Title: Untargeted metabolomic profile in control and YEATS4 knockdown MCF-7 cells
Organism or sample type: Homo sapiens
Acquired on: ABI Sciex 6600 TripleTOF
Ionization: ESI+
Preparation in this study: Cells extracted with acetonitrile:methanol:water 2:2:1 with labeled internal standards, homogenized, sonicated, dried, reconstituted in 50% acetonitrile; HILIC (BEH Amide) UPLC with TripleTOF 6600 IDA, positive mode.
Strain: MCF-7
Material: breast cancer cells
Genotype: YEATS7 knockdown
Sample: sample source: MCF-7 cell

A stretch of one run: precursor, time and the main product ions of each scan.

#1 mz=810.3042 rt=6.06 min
above 30% of base peak: 296.0769; 537.2216; 553.1890; 794.3411; 810.3077. 5-30%: 280.0989. below 5%: 104.1096; 361.2245.

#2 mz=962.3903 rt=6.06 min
above 30% of base peak: 553.1923; 705.2660; 962.3907. 5-30%: 296.0745; 794.3213; 810.2958. below 5%: 104.1111; 185.8822; 190.9595; 215.1236; 260.3044; 272.1381; 275.8275; 278.9593; 280.0989; 306.0205; 361.2138; 366.7182; 439.1718; 448.1737; 455.9216; 456.0926; 468.0646; 493.6815; 510.5478; 537.2054; 537.3519; 538.0265; 538.1993; 545.1630; 551.4517; 559.1747; 713.2005; 751.2221; 802.3066; 816.3036.

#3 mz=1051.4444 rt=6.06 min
above 30% of base peak: 794.3292; 1051.4526. below 5%: 537.2184; 962.3732.

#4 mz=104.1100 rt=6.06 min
above 30% of base peak: 44.0516; 58.0663; 60.0829. 5-30%: 45.0355; 59.0773; 104.1125. below 5%: 42.0361; 43.0462; 45.9921; 49.9222; 51.0787; 51.9238; 52.9179; 53.9937; 55.9263; 56.0504; 57.8940; 59.9522; 61.0212; 67.9526; 68.8931; 69.0810; 71.0739; 75.9962; 77.0091; 79.1112; 83.9660; 87.0445; 88.0953; 88.9428; 91.1069; 94.0970; 96.8668; 98.0502; 100.0194.

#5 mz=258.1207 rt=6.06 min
above 30% of base peak: 86.0991; 104.1183; 125.0036. 5-30%: 60.0829; 98.9876; 166.0688; 184.0817. below 5%: 45.0355; 71.0751.

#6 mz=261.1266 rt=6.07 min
above 30% of base peak: 86.0991; 104.1111; 125.0052. 5-30%: 60.0818; 166.0706; 184.0798. below 5%: 71.0751; 98.9876; 105.1130.

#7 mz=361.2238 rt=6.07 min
above 30% of base peak: 104.1111. 5-30%: 60.0818; 86.0991; 284.0123; 343.0894. below 5%: 71.0763; 125.0036; 150.0072; 166.0670; 178.0287; 184.0779; 184.9751; 221.0280; 227.9809; 265.1131; 265.9994; 280.1131.

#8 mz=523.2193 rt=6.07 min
above 30% of base peak: 266.1094; 310.1351; 464.1417; 523.2228. 5-30%: 86.0978; 104.1097; 240.1103; 258.1211; 369.2120. below 5%: 60.0840; 72.0834; 105.1130; 122.0733; 123.0815; 125.0036; 130.1063; 144.0517; 166.0670; 178.0306; 184.0779; 186.1429; 204.1488; 207.0243; 221.0197; 224.2005; 227.9746; 259.1245; 265.1222; 270.0834; 280.1014; 309.1509; 343.0712; 355.2000; 360.3571; 361.1018; 405.0641.

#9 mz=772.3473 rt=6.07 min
above 30% of base peak: 515.2330. 5-30%: 258.1188. below 5%: 104.1097; 361.2246; 772.3503.

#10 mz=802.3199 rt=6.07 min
above 30% of base peak: 515.2330; 802.3148. 5-30%: 104.1111; 258.1143; 296.0771; 537.2186; 545.2059; 553.1925; 794.3335. below 5%: 86.1017; 280.1084; 361.2193; 427.0433; 486.1384; 538.2191; 554.1879; 559.2082; 648.3023; 743.2356; 772.3503; 795.3399.

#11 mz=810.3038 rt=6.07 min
above 30% of base peak: 296.0771; 553.1925; 810.3041. below 5%: 104.1082; 361.2220; 802.3148.

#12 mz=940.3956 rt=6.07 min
above 30% of base peak: 553.1925; 794.3216; 810.3081; 940.3922. 5-30%: 104.1068; 296.0746; 683.2784; 735.2534. below 5%: 189.8096; 195.0027; 241.8710; 250.9731; 263.7533; 361.2246; 366.2340; 406.0320; 426.1377; 427.6795; 515.8871; 529.2903; 537.2153; 538.2256; 545.2091; 549.1639; 551.5311; 581.1982; 625.0304; 631.1483; 631.9323; 640.2334; 691.2105; 732.9839; 776.3196; 791.8243; 794.9357; 802.3586.

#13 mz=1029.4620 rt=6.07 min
above 30% of base peak: 515.2394; 772.3542; 1029.4584. 5-30%: 794.3295. below 5%: 46.9097; 173.8958; 258.1256; 329.2479; 361.2220; 380.2269; 380.8821; 387.9166; 439.1926; 460.9258; 461.6653; 476.3899; 494.5752; 516.2224; 537.2316; 672.4551; 683.2600; 687.3695; 688.4716; 711.5878; 735.2572; 750.0365; 767.0321; 769.2834; 769.9579; 773.3466; 786.3211; 790.3657; 809.5602; 821.6127; 875.4309; 940.4224.

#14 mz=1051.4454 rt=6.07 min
above 30% of base peak: 794.3295; 1051.4440. below 5%: 515.2298; 537.2186; 1029.4539.

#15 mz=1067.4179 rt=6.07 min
above 30% of base peak: 794.3295; 810.3041; 1051.4485; 1067.4175. below 5%: 280.1014; 296.0771; 537.2023; 553.1958; 761.4065; 795.3676; 1052.4650.

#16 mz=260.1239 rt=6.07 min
above 30% of base peak: 86.0991; 104.1125; 127.0103. 5-30%: 60.0829; 105.1159; 106.1168; 125.0036; 126.0081; 166.0688; 184.0779; 186.0835. below 5%: 45.0355; 61.0871; 71.0739; 87.1035; 88.1071; 98.9876; 100.9930; 167.0736; 168.0760; 185.0860.

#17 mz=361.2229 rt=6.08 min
above 30% of base peak: 104.1097. 5-30%: 60.0829; 86.0978; 125.0036; 127.0071; 166.0688; 184.0779; 265.1108; 266.0040; 280.1037; 284.0123; 343.0894. below 5%: 45.0345; 56.0525; 71.0727; 87.1048; 98.9848; 105.1159; 106.1182; 121.9956; 126.0081; 134.0634; 148.0138; 168.0706; 178.0269; 180.0766; 185.0879; 186.0797; 206.0306; 209.9851; 221.0238; 227.9809; 235.0954; 260.1141; 260.9716; 315.1472.

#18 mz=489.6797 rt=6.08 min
above 30% of base peak: 104.1097; 221.0280; 280.1037. 5-30%: 60.0796; 63.9179; 65.9415; 86.0978; 93.9062; 94.0779; 105.1101; 122.1509; 134.8880; 137.1779; 140.9831; 144.1546; 159.8207; 166.0724; 176.9951; 184.0817; 224.9208; 227.9809; 260.8717; 265.0513; 266.0085; 277.0895; 279.2294; 281.0925; 284.0028; 296.0601; 302.3685; 309.1954; 323.1713; 343.0894; 442.1457; 450.0860; 464.0993.

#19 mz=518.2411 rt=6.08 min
above 30% of base peak: 104.1097; 258.1143; 259.1268; 260.1209; 261.1192. 5-30%: 105.1115; 280.0990; 518.2455. below 5%: 53.9741; 106.1182; 120.0122; 143.0717; 161.8775; 179.1105; 187.0587; 189.1964; 200.0373; 221.0197; 226.1660; 228.1932; 254.1221; 262.2149; 263.0006; 265.9214; 275.3330; 290.0097; 292.6940; 296.0504; 321.1155; 371.1940; 371.9553; 384.4561; 434.9324; 442.1368; 450.0830; 464.0750.

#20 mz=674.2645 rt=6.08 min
above 30% of base peak: 104.1068; 160.1389; 296.0771; 537.2153. 5-30%: 86.0978; 261.1328; 277.7800; 280.0990; 281.1137; 297.0790; 298.0754; 417.2519; 464.8322; 538.2158; 553.1892; 554.2011; 555.1710. below 5%: 166.8666; 188.8312; 194.2166; 221.0343; 226.2400; 236.9912; 258.1098; 259.1110; 260.1277; 272.1290; 280.3508; 287.1520; 295.2023; 330.9612; 361.2433; 362.2243; 371.1724; 386.8268; 388.9747.

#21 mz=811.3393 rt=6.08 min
above 30% of base peak: 296.0746; 553.1892; 554.2011. 5-30%: 297.0815. below 5%: 104.1097; 111.8632; 160.1442; 160.8992; 205.0514; 208.1380; 218.2122; 221.0134; 237.0020; 238.0091; 258.1120; 260.9807; 266.3250; 272.1475; 275.9164; 280.1014; 281.0760; 345.3866; 359.2588; 361.0884; 361.2220; 362.2403; 368.7773; 375.0924; 407.8039; 417.2519; 511.1070; 537.2349; 552.4391; 695.3994; 794.3414; 795.3597.

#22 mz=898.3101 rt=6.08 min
above 30% of base peak: 802.3148. 5-30%: 296.0771; 545.1895; 553.1760; 554.1846; 641.1796; 811.3126; 898.3154. below 5%: 42.9753; 129.8499; 177.8413; 181.0605; 222.1640; 252.2192; 271.0034; 279.9062; 280.0990; 280.7368; 296.8247; 297.0887; 336.9838; 362.2136; 384.0759; 443.7784; 537.2153; 544.2120; 559.2248; 623.1731; 634.4326; 637.7821; 652.3091; 661.6531; 684.8442; 706.2968; 784.3007; 794.3018.

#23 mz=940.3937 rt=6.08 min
above 30% of base peak: 794.3098. 5-30%: 735.2419; 802.3109; 940.4008. below 5%: 104.1097; 157.1333; 537.2023; 545.1927; 641.1619; 683.2490; 691.2142; 898.2775.

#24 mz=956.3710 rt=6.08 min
above 30% of base peak: 956.3709. 5-30%: 537.2089; 699.2701; 751.2108; 794.3216; 810.3081; 940.3922. below 5%: 104.1168; 208.2556; 239.9253; 257.9630; 266.0040; 280.1131; 315.0225; 326.1898; 332.2869; 335.7955; 345.7027; 365.7609; 381.1784; 393.0737; 393.2186; 397.3680; 404.8549; 416.7296; 421.3181; 435.4279; 442.1250; 455.9548; 494.0971; 683.3077; 707.1897; 735.2458; 791.8638; 795.3359; 859.0872.

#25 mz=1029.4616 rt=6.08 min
above 30% of base peak: 515.2394; 772.3503; 1029.4674. 5-30%: 258.1211; 699.2553; 810.2961; 956.3709. below 5%: 155.9938; 213.9709; 219.8053; 222.2415; 277.7496; 287.2449; 292.8215; 298.1313; 304.6896; 318.1357; 331.7056; 361.2326; 380.9754; 387.0092; 442.2196; 463.3003; 467.2533; 470.4729; 515.4435; 537.1470; 651.3582; 689.4787; 689.9954; 707.1747; 751.2186; 752.4092; 773.3583; 794.3137; 1026.2323.

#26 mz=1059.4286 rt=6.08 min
above 30% of base peak: 515.2330; 802.3029; 1029.4493; 1051.4440; 1059.4385. 5-30%: 47.9355; 131.0329; 258.1301; 268.2112; 329.3677; 352.2028; 361.2300; 382.7550; 386.8212; 418.4786; 450.5482; 537.2056; 545.1993; 553.1528; 553.9927; 593.0247; 600.9774; 603.8162; 622.1702; 659.9913; 668.2088; 720.2742; 738.1334; 765.6004; 772.3425; 784.7455; 794.3454; 795.3161; 801.2881; 810.3081; 1052.4513.

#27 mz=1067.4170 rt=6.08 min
above 30% of base peak: 810.3041; 1067.4128. 5-30%: 296.0867; 553.1925; 802.3109; 1059.4203. below 5%: 100.0841; 104.1111; 140.0901; 205.8532; 267.9420; 290.7593; 329.7377; 416.7296; 457.0568; 463.2066; 515.2170; 529.2418; 532.4409; 586.1622; 621.4727; 710.8458; 715.8981; 737.9692; 750.2020; 782.0904; 794.3375; 815.9065; 820.9119; 822.1929; 829.8066; 868.2520; 870.5270; 879.8774; 895.5123; 1064.1050.

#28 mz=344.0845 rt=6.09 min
above 30% of base peak: 45.0354; 47.0156; 86.1003; 87.1008; 90.0382; 98.9875; 130.0485; 176.0390; 228.9835; 267.0018; 285.0125; 299.0782; 326.0855; 344.0843. 5-30%: 59.0319; 65.9928; 70.0692; 84.0432; 116.0714; 122.0250; 155.0561; 162.1601; 191.0682; 194.8025; 215.0494; 225.0534; 225.1989; 237.9721; 247.9431; 251.0508; 265.1221; 300.8745; 308.1162; 327.0938; 332.1611; 336.8546.

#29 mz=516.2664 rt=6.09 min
above 30% of base peak: 104.1110; 258.1187; 259.1221. 5-30%: 105.1129.

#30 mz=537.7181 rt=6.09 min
above 30% of base peak: 280.1035. 5-30%: 104.1096; 221.0258; 281.1064. below 5%: 86.0990; 105.1129; 222.0277; 258.1232; 259.1244.

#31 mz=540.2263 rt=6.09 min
above 30% of base peak: 280.1012. 5-30%: 104.1125; 221.0279; 281.1111; 282.1158; 283.1081; 537.2183. below 5%: 51.9907; 86.1029; 87.1034; 105.1115; 222.0256; 223.0319; 224.0342; 258.1209; 265.1129; 309.1309; 368.2106; 463.1579; 522.2232; 538.2155; 540.2192.

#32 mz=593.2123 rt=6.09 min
above 30% of base peak: 336.1019. 5-30%: 86.0977; 104.1067; 221.0258; 258.1232; 280.1059; 281.1088; 282.1135; 283.1223; 318.0878; 427.0488; 539.1908. below 5%: 51.9846; 57.0077; 85.9582; 102.0507; 140.8146; 192.9572; 199.0406; 223.0004; 232.7631; 233.0805; 275.9068; 300.0876; 309.1334; 309.7490; 329.2757; 331.9819; 335.9035; 346.7668; 384.0591; 391.2728; 417.2861; 419.7500; 468.2287; 485.3421.

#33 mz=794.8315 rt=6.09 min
above 30% of base peak: 537.2117; 538.2122. 5-30%: 104.1110; 280.1012. below 5%: 86.0977; 221.0258; 272.1311; 281.1041; 361.2217.

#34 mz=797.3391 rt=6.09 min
above 30% of base peak: 280.1035; 537.2183; 538.2155; 794.3329; 795.3275; 797.3302. 5-30%: 104.1082; 539.2202; 540.2159. below 5%: 105.1187; 147.9812; 185.2217; 221.0258; 222.9060; 229.8434; 243.7541; 272.1334; 274.2216; 281.1041; 282.1064; 296.0696; 303.9662; 306.1385; 360.2208; 361.2217; 362.2214; 363.2385; 364.2221; 391.6871; 515.2263; 516.2220; 518.0884; 535.5550; 538.5318; 539.3801; 544.1592.

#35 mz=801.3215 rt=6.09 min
above 30% of base peak: 544.2051; 797.3500; 801.3154. 5-30%: 73.0903; 104.1096; 139.9204; 154.0654; 168.0850; 170.9559; 177.0231; 184.9024; 206.9089; 255.8073; 258.1187; 280.1012; 282.1064; 342.3841; 360.7144; 362.2321; 373.7569; 405.6835; 406.4793; 412.2373; 430.7685; 459.1440; 485.1409; 522.0081; 537.2020; 538.1829; 539.2038; 540.2421; 549.9807; 705.2882; 721.5416; 737.2091; 794.2973.

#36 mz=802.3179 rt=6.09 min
above 30% of base peak: 545.2055; 802.3143. 5-30%: 296.0793; 486.1257; 537.2052; 553.1823; 794.3290. below 5%: 44.9016; 62.9474; 70.0209; 86.0964; 104.1096; 164.9928; 173.0331; 280.1059; 281.1041; 310.1399; 313.3632; 356.1089; 361.2351; 363.6832; 369.2090; 427.0459; 447.5341; 485.1192; 496.4769; 505.9788; 509.1640; 538.1959; 544.2084; 545.3236; 554.2074; 559.2377; 743.2428; 795.3314; 799.8521.

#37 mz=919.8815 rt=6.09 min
above 30% of base peak: 791.3256; 802.3143; 919.8870. 5-30%: 104.1082; 206.8806; 217.8053; 237.1403; 250.8126; 262.0441; 296.0817; 315.2892; 335.3036; 340.1384; 348.3519; 385.4319; 397.2864; 437.7768; 486.1350; 529.3773; 537.2346; 538.1959; 545.1858; 553.2021; 564.1306; 604.2095; 610.0721; 638.5983; 662.7521; 663.2732; 686.9343; 700.8203; 708.7298; 723.2451; 791.8317; 794.3251; 810.2996.

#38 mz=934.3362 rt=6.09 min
above 30% of base peak: 662.7774; 677.2336; 794.3329; 934.3376. 5-30%: 103.9147; 104.1125; 155.0683; 181.0982; 246.1803; 280.0894; 317.1436; 339.9958; 341.4122; 361.2271; 369.3657; 410.0402; 437.7268; 443.7397; 463.0067; 465.8445; 501.5596; 504.2669; 523.5151; 537.2215; 576.6026; 583.4498; 595.2989; 606.8412; 625.1530; 723.5702; 729.1646; 750.2592; 761.2121; 791.3374; 795.3394; 920.3900.

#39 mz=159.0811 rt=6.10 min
above 30% of base peak: 70.0680. below 5%: 43.0564; 68.0499; 86.0625; 98.9806; 113.0778.

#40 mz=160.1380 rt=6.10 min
above 30% of base peak: 55.0553; 59.0513; 60.0818; 83.0515; 101.0621. 5-30%: 43.0195; 44.0497; 58.0663; 160.1370. below 5%: 41.0380; 45.0581; 53.0396; 70.0668; 71.0679; 100.0770.
